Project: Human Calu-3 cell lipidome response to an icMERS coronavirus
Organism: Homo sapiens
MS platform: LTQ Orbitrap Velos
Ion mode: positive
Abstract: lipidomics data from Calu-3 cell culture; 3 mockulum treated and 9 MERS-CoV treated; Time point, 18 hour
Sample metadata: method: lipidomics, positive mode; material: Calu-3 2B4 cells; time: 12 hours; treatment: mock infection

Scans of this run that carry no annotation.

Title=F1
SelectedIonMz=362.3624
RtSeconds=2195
mass      Relative
-------------------
81.006    8
123.082   10
149.143   14
151.115   11
163.020   20
193.220   13
200.254   7
208.167   10
209.193   11
212.101   6
213.194   5
219.147   9
222.171   10
224.165   20
245.238   15
250.276   12
263.199   15
264.269   8
277.090   19
281.078   13
288.260   9
289.350   12
290.259   7
298.135   7
299.189   27
302.249   18
303.260   28
304.215   17
306.342   14
318.321   40
319.104   12
320.299   26
337.283   8
344.379   71
345.387   100
346.233   12
//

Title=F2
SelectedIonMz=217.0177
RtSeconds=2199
mass      Relative
-------------------
111.064   4
114.125   5
114.998   9
128.929   7
146.938   5
155.124   59
157.028   100
157.954   7
158.984   4
171.174   7
173.100   73
175.964   8
189.176   7
199.165   72
//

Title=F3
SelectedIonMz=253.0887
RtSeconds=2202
mass      Relative
-------------------
97.068    5
109.063   7
138.082   7
169.046   4
193.049   49
194.960   49
196.195   12
207.178   12
211.006   44
217.128   21
225.106   10
235.157   100
236.206   19
//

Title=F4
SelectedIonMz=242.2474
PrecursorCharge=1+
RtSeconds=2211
mass      Relative
-------------------
142.160   4
149.179   4
156.167   8
157.092   9
168.111   12
169.123   20
172.214   6
179.107   4
181.073   8
182.115   28
184.128   11
185.150   6
187.128   6
189.230   10
193.169   5
196.219   5
197.841   6
200.005   39
201.003   9
206.248   22
207.209   11
214.180   9
215.169   5
224.239   66
225.204   100
226.022   5
//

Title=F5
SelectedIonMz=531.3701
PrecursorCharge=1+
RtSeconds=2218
mass      Relative
-------------------
137.054   4
227.096   7
233.264   7
237.188   7
255.175   7
331.257   5
339.265   9
361.357   6
371.368   5
377.403   10
385.200   7
388.344   6
391.333   5
413.316   7
419.309   7
427.222   5
431.424   5
437.319   13
445.946   7
447.014   35
457.678   13
458.418   15
459.519   28
471.193   41
472.134   9
473.336   49
487.522   13
488.378   22
489.393   12
491.807   6
495.449   16
496.388   11
513.446   100
514.446   54
515.066   6
522.249   15
//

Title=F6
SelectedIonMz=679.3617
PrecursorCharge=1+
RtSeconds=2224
mass      Relative
-------------------
184.088   16
279.283   6
291.258   10
349.369   8
373.389   8
379.404   11
381.181   7
383.170   11
443.683   10
480.522   12
483.363   10
505.543   8
511.593   14
535.611   10
546.840   32
549.407   9
551.468   13
559.559   14
573.365   21
584.515   7
594.310   15
605.268   9
617.723   27
618.610   8
619.555   27
620.847   24
621.763   16
623.312   25
624.820   8
627.174   8
635.386   8
643.574   13
657.048   13
660.673   10
661.563   100
662.506   45
//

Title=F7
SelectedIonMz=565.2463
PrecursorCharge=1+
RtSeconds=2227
mass      Relative
-------------------
271.219   9
279.114   5
335.205   15
453.178   6
509.254   100
//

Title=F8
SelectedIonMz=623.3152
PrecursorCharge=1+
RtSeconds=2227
mass      Relative
-------------------
147.117   28
148.120   16
189.164   5
190.168   4
223.052   6
239.047   7
240.051   4
244.998   30
246.001   6
295.110   6
296.113   5
321.029   11
322.033   7
377.092   17
378.095   17
433.155   63
434.158   100
435.160   25
623.318   58
//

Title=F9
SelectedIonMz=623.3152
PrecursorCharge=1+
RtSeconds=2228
mass      Relative
-------------------
280.161   5
296.140   5
321.102   5
351.268   5
352.265   7
377.175   11
378.203   11
433.259   62
434.250   100
435.236   22
454.215   7
509.298   5
510.318   17
566.391   20
567.390   7
//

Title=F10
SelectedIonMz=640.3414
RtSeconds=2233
mass      Relative
-------------------
584.198   10
622.705   18
623.383   100
//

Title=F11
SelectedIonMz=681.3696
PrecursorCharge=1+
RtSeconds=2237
mass      Relative
-------------------
593.261   4
599.367   4
621.327   100
622.409   45
623.927   5
639.499   4
650.559   5
662.656   11
663.598   28
//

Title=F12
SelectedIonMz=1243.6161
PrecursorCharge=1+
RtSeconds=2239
mass      Relative
-------------------
621.426   62
622.410   100
623.403   58
//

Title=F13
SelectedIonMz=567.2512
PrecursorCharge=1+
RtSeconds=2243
mass      Relative
-------------------
272.163   4
335.153   5
336.146   6
337.136   7
455.116   5
510.218   36
511.191   100
//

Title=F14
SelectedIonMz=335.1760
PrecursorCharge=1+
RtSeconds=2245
mass      Relative
-------------------
205.021   5
213.208   5
215.088   7
223.021   26
243.128   43
271.202   26
277.212   12
279.103   100
281.150   8
317.312   5
//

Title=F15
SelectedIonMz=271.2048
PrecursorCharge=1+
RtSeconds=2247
mass      Relative
-------------------
121.063   6
159.048   44
215.121   100
//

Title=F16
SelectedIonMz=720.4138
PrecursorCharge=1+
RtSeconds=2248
mass      Relative
-------------------
183.971   6
364.317   5
621.339   100
702.511   7
//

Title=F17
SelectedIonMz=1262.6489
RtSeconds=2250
mass      Relative
-------------------
603.926   7
770.761   6
779.940   4
951.300   40
952.049   100
952.864   11
1057.696  7
1086.004  15
1108.862  14
1227.244  7
1231.370  6
1243.931  7
//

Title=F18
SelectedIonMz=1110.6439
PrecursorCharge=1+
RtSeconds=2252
mass      Relative
-------------------
419.180   38
489.560   53
540.349   34
621.269   31
622.318   55
633.762   37
643.385   83
659.297   38
662.253   25
739.459   30
763.026   22
784.634   26
796.781   18
799.423   19
810.887   47
822.778   24
826.351   18
906.360   28
921.249   30
935.179   20
947.406   18
970.560   45
1009.950  22
1022.872  19
1024.661  43
1025.583  27
1026.363  62
1028.589  26
1032.660  42
1048.996  63
1049.818  18
1050.739  38
1052.606  25
1066.480  100
1071.235  25
1093.703  34
//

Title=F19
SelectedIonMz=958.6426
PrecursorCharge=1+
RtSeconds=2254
mass      Relative
-------------------
213.164   4
215.144   7
223.053   13
271.206   17
279.114   26
335.177   18
338.341   6
433.154   11
453.123   26
509.185   96
565.248   18
621.310   100
//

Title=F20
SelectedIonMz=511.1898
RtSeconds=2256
mass      Relative
-------------------
223.052   88
224.056   75
225.058   27
241.063   10
242.066   9
279.115   16
280.118   23
281.120   10
297.125   6
298.129   9
299.131   5
397.060   6
398.064   20
399.066   12
453.122   14
454.126   87
455.129   68
511.191   100
//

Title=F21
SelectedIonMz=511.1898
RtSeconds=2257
mass      Relative
-------------------
223.011   12
224.010   11
279.098   6
280.105   8
398.088   5
453.187   19
454.171   100
455.140   62
//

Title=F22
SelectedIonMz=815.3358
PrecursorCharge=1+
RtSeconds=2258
mass      Relative
-------------------
116.968   21
184.073   100
185.076   8
195.036   74
208.090   5
221.126   5
277.871   5
321.081   5
331.760   4
386.092   4
447.812   5
581.439   5
597.500   5
618.504   6
676.398   5
727.101   5
//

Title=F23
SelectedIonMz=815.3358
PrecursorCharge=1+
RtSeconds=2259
mass      Relative
-------------------
184.064   6
194.962   100
630.770   11
643.482   6
797.634   11
//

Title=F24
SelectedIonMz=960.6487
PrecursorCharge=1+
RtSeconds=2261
mass      Relative
-------------------
621.412   37
622.406   100
623.374   87
//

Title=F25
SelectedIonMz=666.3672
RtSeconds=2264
mass      Relative
-------------------
223.052   7
271.206   8
279.114   12
335.177   8
433.154   12
453.122   13
509.185   45
565.248   10
621.310   100
//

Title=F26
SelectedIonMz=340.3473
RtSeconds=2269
mass      Relative
-------------------
304.286   7
305.297   49
322.316   14
323.285   100
//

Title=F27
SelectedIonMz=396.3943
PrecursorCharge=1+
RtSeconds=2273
mass      Relative
-------------------
143.086   4
159.081   12
175.015   6
205.042   8
223.052   100
241.063   27
284.332   5
378.372   5
396.389   5
//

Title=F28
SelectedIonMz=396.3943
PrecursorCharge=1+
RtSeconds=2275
mass      Relative
-------------------
97.107    4
151.071   5
191.201   5
205.092   5
211.160   4
222.251   4
223.006   100
240.979   17
284.334   19
295.261   5
306.361   13
309.225   7
312.161   4
338.386   4
350.360   10
364.224   6
378.327   53
379.339   19
//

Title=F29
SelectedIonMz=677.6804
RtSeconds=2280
mass      Relative
-------------------
338.323   65
339.324   100
340.333   59
659.567   4
//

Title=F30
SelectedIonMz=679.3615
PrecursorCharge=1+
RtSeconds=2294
mass      Relative
-------------------
184.097   29
220.146   12
270.264   12
340.385   15
358.331   11
359.234   15
373.352   16
413.341   12
423.413   15
443.442   15
448.347   13
462.285   20
479.325   11
505.404   12
507.657   17
535.440   12
538.611   21
548.362   15
561.713   13
577.267   15
579.306   24
583.689   11
591.724   43
594.879   16
597.751   13
617.675   16
619.642   38
621.433   16
623.066   60
643.797   31
650.156   18
651.687   15
657.083   20
660.753   21
661.566   71
662.531   100
//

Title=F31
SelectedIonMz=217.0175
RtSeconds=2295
mass      Relative
-------------------
111.117   7
115.082   8
129.011   5
133.110   5
155.032   46
157.020   100
158.062   10
161.077   5
173.060   68
175.171   8
175.965   10
199.051   65
200.017   4
//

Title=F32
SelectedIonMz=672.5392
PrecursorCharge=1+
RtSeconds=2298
mass      Relative
-------------------
475.414   60
476.504   7
501.468   10
560.405   100
561.421   5
612.523   29
613.497   7
//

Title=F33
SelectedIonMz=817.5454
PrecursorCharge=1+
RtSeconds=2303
mass      Relative
-------------------
219.089   9
576.260   76
632.312   100
688.309   22
//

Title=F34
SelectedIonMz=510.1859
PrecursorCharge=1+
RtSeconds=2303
mass      Relative
-------------------
223.052   26
224.056   14
237.080   100
238.080   34
239.076   79
279.115   5
453.123   10
454.126   10
510.189   10
//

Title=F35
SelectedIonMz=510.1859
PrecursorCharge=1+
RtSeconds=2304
mass      Relative
-------------------
237.003   15
238.080   7
239.034   12
453.042   7
454.138   12
461.085   100
491.547   5
492.538   9
//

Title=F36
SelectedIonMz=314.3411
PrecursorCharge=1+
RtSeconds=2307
mass      Relative
-------------------
254.190   5
296.310   100
297.216   21
//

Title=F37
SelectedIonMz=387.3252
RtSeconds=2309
mass      Relative
-------------------
173.046   7
201.122   100
219.121   9
369.331   10
370.404   6
//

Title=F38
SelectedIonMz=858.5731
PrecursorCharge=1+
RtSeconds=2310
mass      Relative
-------------------
92.085    5
97.008    6
184.074   100
207.998   12
239.021   6
279.128   8
495.714   6
536.370   7
771.486   20
813.634   6
//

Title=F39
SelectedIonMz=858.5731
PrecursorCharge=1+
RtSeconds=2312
mass      Relative
-------------------
208.168   11
361.264   5
455.426   5
505.494   5
516.531   5
531.056   5
534.641   10
573.293   5
577.445   4
658.015   7
658.816   5
659.827   31
673.722   100
685.507   4
705.467   5
715.355   6
719.343   5
731.537   5
732.358   5
741.526   6
757.700   11
769.645   8
771.646   76
773.504   17
774.436   12
783.191   7
785.464   5
798.640   13
799.730   6
806.854   4
814.918   5
816.799   12
823.048   6
840.771   28
841.641   14
843.130   4
//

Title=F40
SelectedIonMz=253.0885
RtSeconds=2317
mass      Relative
-------------------
59.061    18
97.047    4
109.076   6
123.087   8
138.120   8
151.010   9
165.073   4
168.937   6
174.982   5
177.132   8
193.053   32
195.011   36
196.207   14
197.164   5
207.246   5
211.083   55
217.161   12
235.184   100
236.250   13
//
